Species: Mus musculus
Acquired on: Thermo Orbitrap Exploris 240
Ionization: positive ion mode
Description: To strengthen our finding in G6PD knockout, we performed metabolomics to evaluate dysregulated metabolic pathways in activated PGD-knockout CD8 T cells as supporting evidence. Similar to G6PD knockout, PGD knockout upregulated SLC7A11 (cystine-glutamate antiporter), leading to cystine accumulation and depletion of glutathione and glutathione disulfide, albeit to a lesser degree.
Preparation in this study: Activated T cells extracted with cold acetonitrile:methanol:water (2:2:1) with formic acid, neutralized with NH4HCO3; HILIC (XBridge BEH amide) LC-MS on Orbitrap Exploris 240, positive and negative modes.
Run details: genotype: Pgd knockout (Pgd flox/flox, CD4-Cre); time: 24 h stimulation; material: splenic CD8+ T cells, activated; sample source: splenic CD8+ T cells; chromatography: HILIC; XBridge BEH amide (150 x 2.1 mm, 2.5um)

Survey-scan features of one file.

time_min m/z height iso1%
14.82 190.055 6.9e4 -
14.85 233.072 4.3e4 -
14.87 550.676 5.9e4 -
14.87 450.720 5.8e4 -
14.87 412.764 5.2e4 -
14.87 612.677 4.7e4 -
14.87 312.808 4.5e4 -
14.89 409.183 2.0e5 -
14.89 366.160 1.0e5 -
14.89 222.029 5.3e4 -
14.89 201.088 4.7e4 -
14.89 778.611 4.5e4 -
14.92 202.078 6.1e5 -
14.92 234.840 3.1e5 -
14.92 399.144 1.9e5 21
14.92 370.754 1.2e5 -
14.92 252.806 1.1e5 -
14.92 514.700 9.9e4 -
14.92 367.155 4.1e4 -
14.92 812.589 3.5e4 -
14.92 336.053 3.4e4 -
14.94 250.808 4.2e5 -
14.94 414.744 2.6e5 4
14.94 214.850 2.2e5 -
14.94 638.701 1.7e5 8
14.94 676.657 1.6e5 9
14.94 306.774 1.4e5 -
14.94 176.871 1.2e5 -
14.94 176.870 1.0e5 -
14.94 350.764 8.9e4 -
14.94 776.613 6.7e4 -
14.94 516.698 4.8e4 -
14.94 308.772 4.7e4 -
14.94 712.633 4.7e4 -
14.94 840.611 4.4e4 -
14.94 876.569 3.9e4 -
14.94 192.906 3.7e4 -
14.94 614.656 3.6e4 -
14.94 552.674 3.4e4 -
14.96 276.832 4.4e5 2
14.96 376.788 3.7e5 3
14.96 476.744 2.9e5 5
14.96 576.700 1.6e5 8
14.96 274.852 7.8e4 -
14.96 176.881 7.4e4 -
14.96 838.613 6.3e4 -
14.96 330.819 6.3e4 -
14.96 738.657 5.7e4 -
14.96 176.892 4.9e4 -
14.96 176.869 4.8e4 -
14.96 338.832 4.2e4 -
14.96 318.784 4.2e4 -
14.96 410.187 3.7e4 -
14.96 235.920 3.7e4 -
14.96 538.744 3.6e4 -
14.99 365.157 6.9e5 -
14.99 236.915 2.4e5 -
14.99 176.880 1.2e5 -
14.99 177.878 1.0e5 -
14.99 429.240 6.5e4 -
14.99 453.209 6.5e4 -
14.99 178.877 5.0e4 -
14.99 334.892 4.6e4 -
14.99 372.752 4.5e4 -
14.99 233.086 4.5e4 -
14.99 277.114 3.8e4 -
15.01 323.129 1.3e5 13
15.01 127.123 7.3e4 -
15.03 272.017 8.8e4 -
15.03 274.013 3.5e4 -
15.05 137.943 9.3e4 -
15.05 460.770 8.2e4 -
15.05 660.683 7.9e4 -
15.05 622.727 7.1e4 -
15.05 560.726 5.9e4 -
15.05 233.071 3.5e4 -
15.05 760.639 3.4e4 -
15.07 398.770 1.7e5 -
15.07 360.814 8.3e4 -
15.07 498.726 6.2e4 -
15.07 400.767 5.6e4 -
15.07 662.681 3.8e4 -
15.09 234.834 1.9e5 -
15.09 218.866 1.8e5 -
15.09 354.780 1.1e5 -
15.09 290.800 8.6e4 -
15.09 482.752 5.0e4 -
15.09 606.753 4.0e4 -
15.09 372.746 4.0e4 -
15.09 644.709 3.9e4 -
15.11 196.878 5.8e5 -
15.11 382.796 2.0e5 -
15.11 338.806 1.5e5 -
15.11 420.751 7.2e4 -
15.11 314.845 6.4e4 -
15.11 384.793 5.1e4 -
15.11 198.876 5.1e4 -
15.11 356.772 5.0e4 -
15.11 258.878 4.4e4 -
15.13 404.777 1.2e5 -
15.13 274.826 1.1e5 -
15.13 380.816 5.0e4 -
15.13 466.778 4.3e4 -
15.13 318.918 3.7e4 -
15.13 344.840 3.4e4 -
15.15 322.832 3.3e5 -
15.15 218.860 2.4e5 -
15.15 158.922 1.9e5 -
15.15 366.822 1.6e5 -
15.15 202.892 1.5e5 -
15.15 298.870 1.2e5 -
15.15 340.798 5.4e4 -
15.15 324.830 5.2e4 -
15.15 444.770 3.6e4 -
15.17 388.804 2.3e5 -
15.17 258.852 1.4e5 -
15.17 364.842 1.1e5 -
15.17 428.796 7.4e4 -
15.17 390.801 4.7e4 -
15.17 450.804 3.9e4 -
15.17 278.881 3.4e4 -
15.18 306.858 6.1e5 -
15.18 350.848 2.8e5 -
15.18 242.904 8.8e4 -
15.18 308.856 6.2e4 -
15.18 144.923 6.1e4 -
15.18 260.934 5.8e4 -
15.18 324.824 5.1e4 -
15.18 494.768 5.1e4 -
15.18 472.786 4.3e4 -
15.18 364.816 4.2e4 -
15.18 328.866 4.0e4 -
15.18 352.846 3.6e4 -
15.18 298.844 3.6e4 -
15.20 258.936 5.4e5 -
15.20 282.897 4.3e5 -
15.20 372.830 4.2e5 -
15.20 202.886 3.1e5 -
15.20 242.878 2.4e5 -
15.20 412.822 1.4e5 -
15.20 186.918 1.2e5 -
15.20 456.812 6.6e4 -
15.20 374.828 5.3e4 -
15.20 284.895 4.1e4 -
15.20 470.807 4.0e4 -
15.22 224.912 1.3e5 -
15.22 282.871 1.3e5 -
15.22 478.794 9.7e4 -
15.22 388.861 7.4e4 -
15.22 434.830 6.1e4 -
15.22 350.866 4.3e4 -
15.23 356.856 7.1e5 -
15.23 324.907 3.4e5 -
15.23 348.869 3.0e5 -
15.23 396.848 2.5e5 -
15.23 179.035 1.7e5 -
15.23 364.900 1.5e5 -
15.23 446.903 6.7e4 -
15.23 292.882 6.6e4 -
15.23 181.033 6.4e4 -
15.23 348.842 5.5e4 -
15.23 470.864 5.2e4 -
15.23 358.854 5.1e4 -
15.23 448.825 4.7e4 -
15.23 518.812 4.2e4 -
15.23 326.905 3.8e4 -
15.25 334.874 6.3e5 -
15.25 382.949 2.5e5 7
15.25 406.911 2.2e5 -
15.25 430.872 1.6e5 -
15.25 462.820 1.4e5 -
15.25 454.833 1.4e5 -
15.25 267.918 6.2e4 -
15.25 220.896 5.5e4 -
15.25 542.857 5.2e4 -
15.25 336.872 4.4e4 -
15.25 202.976 4.0e4 -
15.25 333.890 3.9e4 -
15.25 202.964 3.6e4 -
15.25 227.660 3.5e4 -
15.27 226.931 4.1e5 -
15.27 438.859 2.9e5 -
15.27 380.875 2.8e5 -
15.27 372.887 2.0e5 -
15.27 440.838 1.5e5 -
15.27 478.852 8.6e4 -
15.27 493.821 6.2e4 -
15.27 174.160 4.2e4 -
15.27 528.906 3.5e4 -
15.28 226.905 4.8e5 -
15.28 454.890 2.0e5 -
15.28 418.856 1.6e5 -
15.28 284.889 1.1e5 -
15.28 262.907 1.0e5 -
15.28 524.821 7.7e4 -
15.28 144.931 6.8e4 -
15.28 544.823 6.0e4 -
15.28 324.881 5.6e4 -
15.28 586.822 4.4e4 -
15.30 416.877 2.6e5 -
